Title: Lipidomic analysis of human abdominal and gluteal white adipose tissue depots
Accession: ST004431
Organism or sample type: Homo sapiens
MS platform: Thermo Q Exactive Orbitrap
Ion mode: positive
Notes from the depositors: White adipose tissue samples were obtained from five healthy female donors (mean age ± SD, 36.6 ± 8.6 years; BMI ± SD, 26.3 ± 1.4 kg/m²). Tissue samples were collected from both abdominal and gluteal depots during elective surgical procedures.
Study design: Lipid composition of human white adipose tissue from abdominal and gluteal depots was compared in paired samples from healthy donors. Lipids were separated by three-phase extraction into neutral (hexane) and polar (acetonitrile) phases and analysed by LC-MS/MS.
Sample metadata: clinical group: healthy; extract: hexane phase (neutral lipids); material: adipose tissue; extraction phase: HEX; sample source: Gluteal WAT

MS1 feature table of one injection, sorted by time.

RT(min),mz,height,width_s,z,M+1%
11.30,608.5266,7.1e5,13,-,-
11.30,629.4776,5.9e5,13,1,41
11.30,613.4820,4.5e5,13,-,-
11.30,433.4054,2.1e5,11,-,-
11.30,652.5536,2.0e5,27,-,-
11.30,645.4484,1.6e5,16,-,-
11.30,575.4661,1.5e5,13,-,-
11.30,375.3225,8.9e4,112,-,-
11.30,647.3856,5.6e4,19,-,-
11.34,358.3685,1.5e5,319,-,-
11.34,710.5934,1.2e5,150,-,-
11.34,736.6103,1.1e5,51,-,-
11.34,504.3617,6.1e4,40,-,-
11.34,363.2940,6.0e4,21,-,-
11.34,325.2380,5.9e4,21,-,-
11.34,494.8313,5.3e4,24,-,-
11.39,741.5660,8.0e4,21,-,-
11.39,307.8573,7.8e4,80,-,-
11.43,684.5556,2.3e5,11,-,-
11.47,686.5573,2.1e5,24,1,37
11.47,550.6300,9.3e4,69,-,-
11.47,430.3775,7.9e4,21,-,-
11.52,658.5422,1.4e6,13,1,46
11.52,663.4977,9.7e5,13,1,43
11.52,908.2410,2.5e5,16,-,-
11.52,909.2415,2.4e5,16,1,78
11.52,469.3301,1.5e5,177,-,-
11.52,593.9455,1.3e5,198,-,-
11.52,622.5423,1.1e5,13,-,-
11.52,628.4993,9.3e4,43,-,-
11.52,711.5985,6.5e4,19,-,-
11.52,737.6139,5.5e4,13,-,-
11.56,596.5278,1.9e5,16,-,-
11.56,586.5057,1.7e5,19,-,-
11.56,601.4821,1.5e5,13,-,-
11.56,762.6263,7.9e4,21,-,-
11.61,439.8729,6.7e4,29,-,-
11.61,257.1001,6.2e4,29,-,-
11.65,848.2738,1.6e6,11,1,81
11.70,561.1109,7.0e4,61,-,-
11.74,451.2313,3.1e5,187,-,-
11.74,650.5370,2.2e5,37,1,42
11.74,676.5527,1.7e5,21,1,45
11.74,655.4930,1.3e5,34,-,-
11.74,340.3944,9.4e4,102,-,-
11.74,479.2628,8.6e4,70,-,-
11.74,454.8666,7.5e4,64,-,-
11.74,483.3797,7.3e4,53,-,-
11.74,739.6296,6.6e4,32,-,-
11.74,453.8625,6.4e4,11,-,-
11.78,582.5944,1.7e6,16,1,38
11.78,685.1439,3.8e5,11,-,-
11.78,575.4915,3.8e5,13,-,-
11.78,712.2345,3.5e5,11,-,-
11.78,685.2663,3.3e5,11,-,-
11.78,685.2539,1.9e5,11,-,-
11.78,302.1450,1.7e5,179,-,-
11.78,568.5787,1.7e5,11,-,-
11.78,355.0703,1.5e5,16,-,-
11.78,259.1330,1.3e5,171,-,-
11.78,291.1956,1.2e5,161,-,-
11.78,317.1156,1.0e5,147,-,-
11.78,414.1838,1.0e5,169,-,-
11.78,415.1065,9.1e4,78,-,-
11.78,279.1806,8.7e4,152,-,-
11.78,546.8325,8.5e4,64,-,-
11.78,612.5235,8.4e4,19,-,-
11.78,334.8762,8.2e4,48,-,-
11.78,356.2892,8.2e4,128,-,-
11.78,454.2937,7.9e4,56,-,-
11.78,900.8030,7.9e4,67,-,-
11.78,532.5313,7.4e4,13,-,-
11.78,655.5721,7.4e4,56,-,-
11.78,532.8831,7.4e4,56,-,-
11.78,457.2735,7.3e4,51,-,-
11.78,372.0668,6.9e4,51,-,-
11.83,694.4969,1.4e5,27,-,-
11.83,436.8718,1.2e5,161,-,-
11.83,483.8430,8.4e4,21,-,-
11.83,514.8778,8.0e4,43,-,-
11.83,455.3145,7.6e4,61,-,-
11.83,907.7809,7.4e4,16,-,-
11.83,836.7356,7.3e4,11,-,-
11.83,417.8036,6.2e4,19,-,-
11.87,571.9321,1.3e5,177,-,-
11.87,372.1669,8.9e4,80,-,-
11.87,719.8554,7.1e4,13,-,-
11.92,665.5134,5.3e5,19,1,49
11.92,670.5626,2.2e5,53,1,41
11.92,700.5494,2.0e5,11,-,-
11.92,675.5172,1.6e5,16,-,-
11.92,372.1367,1.0e5,169,-,-
11.92,319.2849,7.3e4,123,-,-
11.92,289.2743,6.8e4,62,-,-
11.92,259.9162,5.8e4,53,-,-
11.96,660.5579,8.9e5,19,1,41
11.96,634.5417,6.6e5,14,1,44
11.96,638.5732,5.0e5,16,-,-
11.96,639.4973,4.5e5,14,-,-
11.96,683.4853,2.9e5,14,-,-
11.96,702.5668,2.1e5,11,-,-
11.96,714.5904,9.6e4,30,-,-
11.96,300.2175,8.2e4,126,-,-
11.96,341.2330,7.6e4,83,-,-
12.01,631.4713,1.2e6,14,1,41
12.01,429.2409,6.9e5,179,-,-
12.01,339.2898,5.6e5,30,-,-
12.01,623.3697,3.0e5,11,-,-
12.01,676.5295,2.4e5,11,-,-
12.01,285.2428,1.7e5,40,-,-
12.01,432.2814,1.1e5,247,-,-
12.05,605.4555,1.4e6,11,1,37
12.05,710.4745,6.5e5,13,1,44
12.05,633.4898,4.9e5,13,1,32
12.05,311.2582,4.4e5,19,-,-
12.05,744.1711,4.3e5,16,1,65
12.05,549.4888,4.3e5,13,1,34
12.05,567.4996,1.4e5,11,-,-
12.05,938.7681,1.2e5,16,-,-
12.05,623.4529,7.9e4,32,-,-
12.05,328.3214,6.6e4,19,-,-
12.10,563.4660,1.8e6,13,1,35
12.10,436.3431,1.2e6,321,1,28
12.10,384.2082,7.1e5,182,-,-
12.10,558.5107,5.3e5,13,-,-
12.10,358.2016,2.6e5,329,-,-
12.10,453.4425,2.0e5,11,-,-
12.10,407.2844,1.8e5,228,-,-
12.10,696.5766,1.4e5,38,-,-
12.10,523.4733,1.0e5,11,-,-
12.10,283.2271,8.1e4,153,-,-
12.10,682.3648,7.6e4,112,-,-
12.14,754.6201,7.5e4,16,-,-
12.14,736.6104,7.3e4,27,-,-
12.14,372.0667,6.7e4,37,-,-
12.14,315.2537,6.7e4,45,-,-
12.19,551.5528,1.4e5,11,-,-
12.19,700.5742,1.2e5,43,-,-
12.19,340.2935,1.2e5,27,-,-
12.19,259.1910,9.4e4,70,-,-
12.19,266.1734,9.0e4,118,-,-
12.19,341.2691,6.9e4,72,-,-
12.23,657.4872,1.5e6,13,1,44
12.23,664.5889,6.6e5,13,1,45
12.23,601.5233,5.7e5,27,1,34
12.23,685.5207,4.4e5,11,-,-
12.23,619.5309,2.2e5,11,-,-
12.23,592.5304,1.7e5,11,-,-
12.23,684.5794,1.5e5,59,1,51
12.23,689.5332,1.4e5,43,-,-
12.23,490.4013,1.3e5,11,-,-
12.23,704.0107,7.2e4,53,-,-
12.23,746.5659,6.3e4,27,-,-
12.28,406.2808,6.8e5,308,-,-
12.28,337.2742,5.7e5,16,-,-
12.28,575.5047,5.4e5,13,1,45
12.28,564.5001,2.7e5,13,-,-
12.28,569.4556,1.7e5,11,-,-
12.28,780.6358,6.8e4,32,-,-
12.28,401.2183,5.9e4,21,-,-
12.32,631.4707,1.5e6,13,1,37
12.32,659.5068,4.8e5,16,-,-
12.32,683.4849,3.7e5,13,-,-
12.32,574.5422,1.8e5,11,-,-
12.32,621.4507,1.8e5,45,-,-
12.32,314.2777,1.5e5,32,-,-
12.32,408.2313,9.0e4,144,-,-
12.37,666.5323,2.5e5,11,1,59
12.37,702.5677,1.2e5,11,-,-
12.37,392.2653,9.5e4,161,-,-
12.37,561.1110,6.9e4,24,-,-
12.37,376.2706,6.5e4,88,-,-
12.41,550.5575,6.5e5,13,-,-
12.41,671.4873,3.5e5,11,-,-
12.41,934.8095,3.3e5,11,1,58
12.41,939.7643,2.9e5,11,1,62
12.41,394.3024,1.4e5,174,-,-
12.41,558.4028,7.9e4,45,-,-
12.45,359.2056,7.8e4,115,-,-
12.45,920.7567,7.7e4,37,-,-
12.50,545.5099,4.0e5,11,-,-
12.50,662.5738,2.3e5,19,-,-
12.50,577.4825,1.7e5,13,-,-
12.50,908.7932,1.6e5,13,-,-
12.50,601.4748,1.2e5,11,-,-
12.54,654.5682,7.2e5,27,1,45
12.54,647.4663,7.0e5,19,1,37
12.54,535.4014,7.3e4,32,-,-
12.54,307.8574,7.2e4,53,-,-
12.54,699.5976,7.0e4,21,-,-
12.59,982.2599,1.9e5,11,-,-
12.59,983.2605,1.9e5,11,1,92
12.59,573.5341,1.4e5,11,-,-
12.59,385.2352,7.7e4,27,-,-
12.63,600.5215,1.1e6,16,-,-
12.63,605.4770,6.1e5,13,1,41
12.63,425.3664,7.3e4,123,-,-
12.63,532.8832,6.6e4,32,-,-
12.63,281.2118,6.6e4,48,-,-
12.68,597.4870,4.5e5,13,-,-
